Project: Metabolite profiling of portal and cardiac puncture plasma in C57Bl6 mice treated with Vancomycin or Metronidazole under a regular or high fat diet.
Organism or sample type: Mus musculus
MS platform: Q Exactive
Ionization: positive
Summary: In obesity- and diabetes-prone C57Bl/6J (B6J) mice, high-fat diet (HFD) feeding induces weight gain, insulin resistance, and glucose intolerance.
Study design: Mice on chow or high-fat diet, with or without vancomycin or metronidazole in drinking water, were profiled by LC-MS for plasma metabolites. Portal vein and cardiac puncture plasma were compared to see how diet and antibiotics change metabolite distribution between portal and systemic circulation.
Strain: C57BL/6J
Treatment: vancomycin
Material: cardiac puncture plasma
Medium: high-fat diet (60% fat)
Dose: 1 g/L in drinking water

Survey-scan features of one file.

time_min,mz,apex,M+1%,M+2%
3.56,159.050,8.9e6,-,-
3.57,100.075,2.9e6,-,-
3.61,159.050,1.1e7,-,-
3.63,100.075,3.9e6,6,-
3.63,153.040,6.1e6,-,-
3.64,159.050,1.1e7,4,-
3.70,153.040,7.6e6,-,-
3.73,123.055,4.6e7,7,-
3.74,153.040,9.7e6,-,-
3.80,153.040,1.2e7,-,-
3.91,151.096,4.0e6,7,1
4.06,90.054,3.6e6,-,-
4.07,250.092,1.1e7,10,1
4.09,90.054,1.2e7,-,-
4.10,134.063,4.9e6,-,-
4.12,115.050,8.0e7,4,-
4.12,90.054,2.2e7,0,-
4.13,133.060,1.3e8,0,-
4.16,475.834,8.8e6,10,96
4.16,134.063,6.9e6,-,-
4.16,473.836,3.2e6,-,-
4.17,90.054,2.3e7,-,-
4.23,195.122,6.0e6,9,-
4.23,141.017,5.3e6,-,-
4.27,245.075,8.9e6,10,1
4.31,153.065,4.6e6,8,-
4.40,173.066,2.8e6,-,-
4.51,139.049,4.2e6,-,-
4.54,139.049,5.0e6,6,-
4.59,180.064,3.3e6,9,-
4.64,244.062,4.1e6,10,4
4.64,130.158,2.9e6,9,-
4.65,79.021,3.6e6,-,-
4.68,126.021,4.8e6,2,4
4.68,168.031,4.8e6,4,5
4.68,74.096,3.4e6,5,-
4.68,79.021,2.9e8,-,-
4.68,81.016,1.6e7,-,-
4.69,157.034,2.3e7,-,-
4.70,74.096,4.3e6,4,-
4.71,80.020,2.3e7,-,-
4.72,79.018,2.1e7,-,-
4.72,79.017,9.5e6,-,-
4.72,79.017,4.7e6,-,-
4.72,79.015,3.0e6,-,-
4.73,81.016,1.6e8,-,-
4.73,239.147,2.8e6,16,-
4.76,80.020,3.0e7,2,-
4.76,159.030,2.7e7,-,-
4.76,79.021,3.5e9,2,5
4.77,157.034,2.9e8,-,-
4.77,158.034,5.2e6,-,-
4.78,79.021,3.5e9,-,-
4.79,81.016,1.7e8,-,-
4.80,82.020,4.0e6,-,-
4.81,80.020,2.7e7,-,-
4.81,158.038,1.2e7,-,-
4.82,137.045,5.8e6,-,-
4.82,120.047,4.9e6,-,-
4.83,79.017,5.6e6,-,-
4.83,81.016,1.6e8,-,-
4.86,79.021,2.7e9,-,-
4.86,80.020,2.1e7,-,-
4.89,138.042,3.2e6,-,-
4.89,137.045,2.1e8,0,-
4.89,138.048,1.1e7,2,-
4.91,159.027,2.3e7,-,-
4.92,79.021,1.4e9,-,-
4.94,81.016,5.2e7,-,-
4.96,198.096,1.9e7,-,-
4.96,180.086,7.7e6,8,-
4.96,291.068,3.7e6,18,-
4.96,79.021,1.1e9,0,-
4.97,203.051,4.1e7,7,1
4.98,269.086,2.0e7,12,10
4.99,153.065,3.6e7,8,-
5.00,80.020,5.0e6,-,-
5.00,627.529,1.5e7,43,10
5.02,79.021,5.3e8,-,-
5.05,79.021,3.6e8,-,-
5.09,268.102,2.2e7,11,-
5.10,79.021,2.8e8,-,-
5.13,81.016,1.1e7,-,-
5.13,79.021,2.2e8,-,-
5.14,79.021,2.0e8,-,-
5.16,79.021,1.8e8,-,-
5.19,79.021,1.7e8,2,-
5.21,257.072,1.2e7,9,-
5.24,79.021,1.4e8,-,-
5.25,81.016,6.4e6,-,-
5.31,81.016,5.4e6,-,-
5.32,79.021,1.0e8,-,-
5.34,79.021,1.0e8,0,-
5.35,79.021,8.8e7,-,-
5.37,81.016,4.4e6,-,-
5.39,79.021,8.6e7,-,-
5.40,81.016,4.4e6,-,-
5.44,244.077,4.0e6,8,1
5.44,79.021,7.7e7,-,-
5.47,81.016,3.7e6,-,-
5.50,79.021,5.7e7,-,-
5.50,776.551,6.7e6,49,-
5.52,752.551,4.0e6,49,-
5.52,748.520,6.9e6,47,-
5.54,136.061,6.2e6,-,-
5.55,724.521,3.3e6,48,-
5.56,778.567,5.0e6,48,-
5.56,136.061,8.8e6,5,-
5.57,326.375,2.4e7,23,2
5.57,768.546,5.7e6,48,14
5.59,764.515,6.7e6,46,-
5.59,754.567,3.3e6,53,15
5.59,750.536,3.0e6,49,-
5.60,79.021,4.7e7,-,-
5.61,360.359,6.2e6,25,3
5.62,298.344,6.8e6,21,2
5.64,744.547,7.0e6,47,16
5.65,332.328,2.7e7,24,3
5.66,79.021,4.2e7,-,-
5.69,79.021,4.0e7,3,-
5.70,79.021,4.2e7,2,-
5.71,304.297,6.5e6,21,2
5.72,79.021,4.3e7,-,-
5.72,495.212,2.8e6,10,5
5.74,79.021,4.1e7,-,-
5.76,79.021,3.9e7,-,-
5.78,368.422,3.6e6,25,3
5.80,494.209,1.1e7,-,-
5.89,79.021,3.0e7,-,-
5.91,79.021,3.1e7,-,-
5.95,214.251,3.0e7,14,1
5.96,309.055,5.1e6,10,9
5.97,79.021,3.0e7,2,5
5.97,74.096,3.5e6,5,-
5.98,79.021,2.7e7,2,5
5.99,487.175,3.9e6,21,4
6.01,79.021,2.5e7,-,-
6.02,112.050,5.5e6,4,-
6.02,244.091,6.6e6,10,-
6.03,266.073,4.7e6,10,1
6.06,387.081,1.2e8,19,8
6.06,130.158,1.2e8,8,-
6.06,131.161,1.1e7,4,-
6.07,302.212,4.2e6,17,5
6.08,79.021,2.3e7,-,-
6.10,74.096,3.8e6,-,-
6.10,203.138,7.0e6,8,-
6.12,79.021,2.2e7,-,-
6.12,74.096,3.9e6,-,-
6.12,300.197,2.9e6,-,-
6.12,112.050,5.2e6,4,1
6.12,455.185,4.2e6,19,3
6.14,223.106,3.8e6,11,1
6.16,74.096,4.3e6,5,-
6.16,136.111,3.4e6,10,-
6.18,150.057,3.9e6,6,4
6.22,245.073,1.5e8,-,-
6.22,228.047,3.5e7,11,5
6.23,206.043,2.7e8,-,-
6.23,189.017,4.2e6,-,-
6.23,104.061,1.7e7,14,-
6.23,103.053,5.5e6,-,-
6.24,204.048,6.2e9,8,-
6.24,187.021,9.8e7,7,-
6.24,246.077,1.4e7,-,-
6.24,167.015,4.2e6,-,-
6.24,417.128,3.0e6,-,-
6.25,126.021,8.2e7,-,-
6.25,207.047,2.3e7,-,-
6.25,121.087,5.2e6,-,-
6.25,222.058,6.6e6,-,-
6.26,329.061,1.4e8,10,9
6.26,247.069,6.3e6,-,-
6.26,103.053,4.4e6,-,-
6.26,579.089,5.0e6,15,28
6.26,230.083,3.4e6,-,-
6.27,126.021,1.9e8,-,-
6.27,704.101,4.2e6,34,46
6.29,501.063,3.3e6,15,28
6.29,126.021,2.5e8,2,4
6.29,251.035,3.6e7,-,-
6.29,253.031,3.1e6,-,-
6.30,167.047,2.9e6,-,-
6.30,148.003,8.5e6,2,5
6.30,526.290,4.8e6,28,-
6.31,135.080,6.9e6,11,-
6.32,79.021,1.6e7,-,-
6.32,152.106,2.8e6,-,-
6.32,502.290,4.8e6,28,4
6.33,74.096,5.1e6,-,-
6.34,216.067,5.8e6,10,-
6.37,79.021,1.6e7,-,-
6.38,526.290,4.6e6,31,5
6.39,281.111,2.8e6,14,-
6.40,202.052,1.7e8,8,-
6.40,403.096,8.9e6,-,-
6.40,482.321,7.2e6,28,5
6.40,185.026,5.7e6,9,-
6.40,502.289,5.0e6,29,-
6.41,243.078,1.1e7,10,-
6.42,413.284,2.1e7,21,3
6.42,79.021,1.4e7,-,-
6.42,480.305,2.8e6,27,-
6.45,74.096,5.1e6,-,-
6.45,397.289,4.8e6,24,3
6.45,478.289,4.4e6,27,-
6.47,454.289,6.9e6,25,4
6.48,331.160,9.2e6,17,2
6.49,309.178,1.7e8,17,2
6.51,427.299,1.5e8,21,3
6.53,74.096,5.4e6,-,-
6.54,79.021,1.2e7,-,-
6.54,74.096,5.7e6,-,-
6.57,445.310,1.7e7,21,3
6.57,136.047,6.1e6,4,-
6.57,114.065,7.6e7,0,-
6.58,227.123,4.6e6,9,-
6.58,790.565,3.5e6,49,-
6.58,115.069,3.2e6,2,-
6.60,173.070,3.0e6,10,-
6.60,766.567,4.6e6,49,-
6.62,794.597,2.9e6,51,-
6.65,86.948,3.8e6,-,-
6.65,205.096,3.0e7,12,-
6.65,188.069,1.4e7,11,-
6.65,86.949,4.9e6,-,-
6.67,782.562,1.7e8,49,-
6.67,86.950,6.3e6,-,-
6.67,780.546,4.7e6,50,-
6.67,87.061,3.1e6,-,-
6.67,768.582,4.6e6,53,17
6.67,234.068,3.1e6,11,4
6.67,87.396,2.8e6,-,-
6.68,426.355,4.5e6,26,-
6.68,784.576,5.5e7,44,-
6.70,786.593,2.3e8,49,19
6.70,87.398,8.6e6,-,-
6.70,87.396,6.2e6,-,-
6.70,87.509,4.1e6,-,-
6.70,429.315,3.0e6,23,-
6.70,87.508,2.9e6,-,-
6.71,79.021,5.0e6,-,-
6.72,772.577,4.9e6,51,27
6.73,756.546,9.1e6,43,-
6.73,84.282,6.0e6,-,-
6.74,84.283,1.0e7,-,-
6.74,84.282,7.3e6,-,-
6.75,84.395,5.0e6,-,-
6.75,84.393,3.6e6,-,-
6.76,84.283,1.1e7,-,-
6.76,758.562,2.9e8,47,-
6.76,84.283,1.1e7,-,-
6.76,84.394,5.0e6,-,-
6.76,84.395,4.9e6,-,-
6.77,400.339,3.8e6,25,4
6.77,74.096,3.3e6,-,-
6.78,762.587,1.1e7,35,9
6.78,730.532,3.0e6,44,-
6.79,732.548,8.3e6,42,-
6.79,746.599,4.8e6,43,11
6.80,734.563,3.1e7,43,11
6.80,166.085,4.1e6,-,-
6.80,74.096,7.0e6,-,-
6.82,166.085,2.2e7,-,-
6.82,174.135,3.3e6,-,-
6.83,74.096,9.4e6,-,-
6.85,166.085,5.7e7,10,-
6.85,120.080,1.2e7,8,-
6.85,79.021,6.9e6,-,-
6.86,128.130,4.8e6,9,-
6.87,174.135,3.6e7,10,-
6.87,173.129,3.6e6,14,4
6.89,74.096,1.2e7,5,-
6.90,79.021,6.5e6,-,-
6.91,74.096,1.3e7,-,-
6.93,74.096,1.4e7,-,-
6.93,102.127,2.9e6,-,-
6.94,74.096,1.3e7,-,-
6.96,102.127,2.8e6,-,-
6.97,171.148,3.3e8,10,-
6.97,193.130,9.2e7,10,-
6.97,363.270,2.1e7,19,3
6.97,182.080,1.4e7,10,-
6.98,74.096,1.4e7,-,-
7.01,74.096,1.4e7,-,-
7.04,79.021,6.1e6,-,-
7.05,74.096,1.5e7,0,-
7.05,132.101,5.8e6,9,-
7.05,74.096,1.5e7,0,-
7.06,86.096,3.0e6,-,-
7.07,132.101,4.1e7,-,-
7.08,86.096,9.2e6,-,-
7.09,74.096,1.4e7,-,-
7.10,176.065,3.3e6,6,-
7.10,132.101,7.0e7,7,-
7.10,86.096,1.2e7,6,-
7.11,79.021,5.9e6,-,-
7.12,74.096,1.8e7,-,-
7.14,74.096,2.2e7,0,-
7.14,79.021,6.0e6,-,-
7.15,74.096,2.1e7,0,-
7.17,785.645,6.8e6,50,-
7.18,74.096,1.8e7,5,-
7.18,150.057,1.3e7,5,4
7.20,284.242,4.7e6,14,1
7.20,132.101,2.7e7,9,-
7.22,86.096,9.3e6,5,-
7.23,132.101,4.7e7,7,-
7.23,74.096,1.2e7,-,-
7.23,787.660,5.4e6,-,-
7.24,86.096,8.8e6,6,-
7.25,731.599,4.2e6,44,11
7.26,74.096,1.3e7,-,-
7.28,74.096,1.3e7,5,-
7.29,79.021,5.2e6,-,-
7.31,703.568,3.4e7,44,10
7.32,701.553,6.2e6,43,-
7.33,74.096,1.2e7,5,-
7.33,116.106,4.0e6,6,-
7.35,158.963,9.9e6,-,-
7.36,74.096,1.2e7,-,-
7.36,90.976,4.3e7,-,-
7.36,725.550,5.5e6,41,-
7.37,102.127,3.1e6,-,-
7.39,498.898,2.3e7,9,3
7.39,634.871,1.1e7,-,-
7.42,226.950,2.7e8,3,-
7.42,362.923,4.3e7,-,-
7.42,430.910,4.0e7,7,-
7.42,294.936,2.3e7,4,-
7.42,566.884,1.5e7,10,-
7.42,702.857,9.9e6,12,-
7.42,770.843,7.7e6,13,5
7.43,90.976,1.4e8,1,-
7.43,158.963,8.0e7,-,-
7.43,228.954,3.1e6,-,-
7.45,90.976,1.1e8,-,-
7.47,90.976,6.8e7,-,-
7.47,74.096,1.2e7,-,-
7.49,79.021,4.6e6,-,-
7.50,74.096,1.4e7,-,-
7.50,118.085,3.0e6,-,-
7.50,74.096,1.4e7,5,-
7.51,104.106,2.9e6,-,-
7.51,72.080,3.2e6,-,-
7.52,79.021,5.0e6,3,-
7.52,298.023,5.0e6,8,1
7.53,72.080,5.5e6,-,-
7.54,162.049,1.7e7,5,-
7.54,118.085,4.1e7,0,-
7.54,72.080,6.1e6,5,-
7.55,170.099,4.5e6,-,-
7.56,72.080,5.9e6,-,-
7.56,80.130,3.9e6,4,-
7.56,126.136,2.0e7,5,1
7.56,79.021,5.0e6,-,-
7.57,104.106,7.2e6,-,-
7.58,79.021,4.9e6,-,-
7.59,102.127,4.0e6,-,-
7.59,104.106,1.5e7,-,-
7.59,590.317,3.1e6,34,-
7.59,380.187,2.9e6,17,3
7.60,358.205,3.5e7,16,2
7.60,74.096,1.3e7,-,-
7.60,568.335,1.2e7,34,-
7.63,546.351,4.9e6,31,-
7.63,552.399,3.9e6,-,-
7.63,566.317,5.3e6,30,-
7.64,544.336,3.1e7,31,-
7.66,522.352,1.8e7,28,-
7.67,560.307,5.8e6,28,-
7.68,274.871,7.0e6,-,-
7.68,212.850,3.1e6,-,-
7.68,190.911,2.8e6,3,14
7.70,122.924,7.0e7,1,16
7.70,290.845,3.0e7,3,28
7.70,206.884,2.7e7,2,21
7.70,104.106,2.5e7,0,-
7.70,542.728,3.3e6,7,51
7.71,458.767,4.1e6,6,42
7.71,606.291,3.9e6,38,8
7.73,646.283,7.2e6,29,18
7.73,562.323,6.9e7,30,8
7.74,524.368,1.1e8,28,5
7.75,582.291,1.4e7,29,7
7.76,195.976,2.9e6,5,15
7.76,546.351,5.1e6,29,-
7.76,79.021,4.0e6,-,-
7.77,544.337,3.7e7,30,-
7.77,148.060,3.8e6,7,-
7.78,522.352,6.0e7,29,-
7.78,560.307,1.9e7,28,-
7.78,120.065,8.0e6,-,-
7.79,104.106,1.2e7,-,-
7.79,510.353,5.1e6,29,-
7.81,106.049,3.1e6,-,-
7.81,558.291,2.0e7,28,6
7.81,79.021,3.9e6,-,-
7.82,542.319,8.2e6,31,-
7.83,520.337,1.5e8,29,-
